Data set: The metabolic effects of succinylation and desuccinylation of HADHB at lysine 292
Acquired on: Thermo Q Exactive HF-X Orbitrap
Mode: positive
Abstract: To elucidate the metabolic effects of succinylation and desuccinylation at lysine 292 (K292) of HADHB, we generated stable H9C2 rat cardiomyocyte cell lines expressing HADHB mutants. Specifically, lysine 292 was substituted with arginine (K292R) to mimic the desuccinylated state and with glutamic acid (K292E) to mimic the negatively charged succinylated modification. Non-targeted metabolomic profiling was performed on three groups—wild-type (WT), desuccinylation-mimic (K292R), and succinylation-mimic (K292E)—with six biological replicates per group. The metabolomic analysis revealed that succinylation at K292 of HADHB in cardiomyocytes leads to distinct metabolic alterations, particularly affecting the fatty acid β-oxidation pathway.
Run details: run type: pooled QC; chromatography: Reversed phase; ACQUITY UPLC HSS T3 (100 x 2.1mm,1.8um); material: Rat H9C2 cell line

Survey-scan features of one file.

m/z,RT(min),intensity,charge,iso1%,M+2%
128.1434,1.09,2.1e6,-,-,-
119.0854,1.09,1.7e6,-,-,-
75.0577,1.09,1.0e6,-,-,-
374.9589,1.09,1.0e6,-,-,-
215.1637,1.09,9.4e5,-,-,-
195.1231,1.09,9.1e5,-,-,-
256.2639,1.09,8.5e5,-,-,-
145.0498,1.11,7.0e6,-,-,-
101.0601,1.11,6.7e6,-,-,-
79.0217,1.11,3.8e6,-,-,-
404.8480,1.11,3.6e6,-,-,-
371.1007,1.11,3.4e6,1,30,-
151.1117,1.11,3.4e6,-,-,-
113.0602,1.11,3.3e6,-,-,-
99.0446,1.11,2.9e6,-,-,-
127.0755,1.11,2.3e6,-,-,-
164.0424,1.11,2.2e6,-,-,-
97.0290,1.11,2.0e6,-,-,-
157.1222,1.11,1.9e6,-,-,-
135.1171,1.11,1.6e6,-,-,-
171.1378,1.11,1.5e6,-,-,-
212.1131,1.11,1.3e6,-,-,-
233.0427,1.11,1.3e6,-,-,-
337.0273,1.11,1.3e6,-,-,-
297.0824,1.11,1.2e6,-,-,-
113.1078,1.11,1.1e6,-,-,-
198.0973,1.11,1.1e6,-,-,-
149.0961,1.11,1.1e6,-,-,-
111.0919,1.11,1.1e6,-,-,-
536.1645,1.11,1.1e6,-,-,-
181.0711,1.11,1.0e6,-,-,-
113.0964,1.11,1.0e6,-,-,-
521.1347,1.11,9.5e5,-,-,-
436.9571,1.11,9.4e5,-,-,-
180.1593,1.11,7.5e5,-,-,-
164.0081,1.11,7.5e5,-,-,-
445.1202,1.12,5.3e6,-,-,-
240.9256,1.12,5.2e6,-,-,-
502.8265,1.12,4.8e6,-,-,-
278.8812,1.12,4.6e6,-,-,-
85.0289,1.12,3.2e6,-,-,-
137.1323,1.12,2.9e6,-,-,-
360.8834,1.12,2.8e6,-,-,-
622.7812,1.12,2.8e6,-,-,-
398.8386,1.12,2.7e6,-,-,-
369.3518,1.12,2.5e6,-,-,-
317.0009,1.12,2.3e6,-,-,-
196.9616,1.12,1.9e6,-,-,-
111.0446,1.12,1.6e6,-,-,-
291.2524,1.12,1.5e6,-,-,-
143.0339,1.12,1.4e6,-,-,-
145.1222,1.12,1.2e6,-,-,-
338.9019,1.12,1.2e6,-,-,-
221.1538,1.12,9.3e5,-,-,-
185.1539,1.12,8.7e5,-,-,-
200.7660,1.13,6.2e6,-,-,-
172.0399,1.13,5.2e6,-,-,-
269.0739,1.13,1.8e6,-,-,-
93.6022,1.14,8.8e6,-,-,-
112.0508,1.14,8.8e6,-,-,-
635.1411,1.14,8.7e6,-,-,-
352.0550,1.14,8.5e6,-,-,-
267.0592,1.14,6.5e6,-,-,-
244.0937,1.14,6.2e6,-,-,-
90.0457,1.14,5.1e6,-,-,-
215.0161,1.14,5.0e6,-,-,-
241.0235,1.14,3.7e6,-,-,-
223.0639,1.14,3.4e6,-,-,-
99.0808,1.14,3.3e6,-,-,-
244.8164,1.14,3.2e6,-,-,-
110.0605,1.14,2.6e6,-,-,-
121.0649,1.16,9.4e6,-,-,-
450.0188,1.16,9.3e6,-,-,-
198.0871,1.16,8.0e6,-,-,-
115.0755,1.16,7.6e6,-,-,-
168.0658,1.16,7.3e6,-,-,-
686.0941,1.16,6.1e6,-,-,-
223.0338,1.16,5.7e6,-,-,-
201.0528,1.16,4.1e6,-,-,-
118.0652,1.17,7.0e6,-,-,-
370.0516,1.17,6.7e6,-,-,-
208.0635,1.17,6.7e6,-,-,-
231.0840,1.17,5.5e6,-,-,-
131.7061,1.17,4.3e6,-,-,-
294.2282,1.17,4.0e6,-,-,-
96.0423,1.17,3.1e6,-,-,-
109.0650,1.17,2.9e6,-,-,-
93.0704,1.17,2.2e6,-,-,-
113.0396,1.18,6.1e6,-,-,-
193.0680,1.18,5.0e6,-,-,-
87.0940,1.18,3.5e6,-,-,-
245.0771,1.18,3.3e6,-,-,-
472.0016,1.18,2.5e6,-,-,-
132.0833,1.19,6.8e6,-,-,-
195.0648,1.19,5.2e6,-,-,-
385.1272,1.19,4.2e6,-,-,-
239.1618,1.19,3.0e6,-,-,-
92.1347,1.21,8.9e6,-,-,-
140.1433,1.21,8.4e6,-,-,-
164.9303,1.21,5.6e6,-,-,-
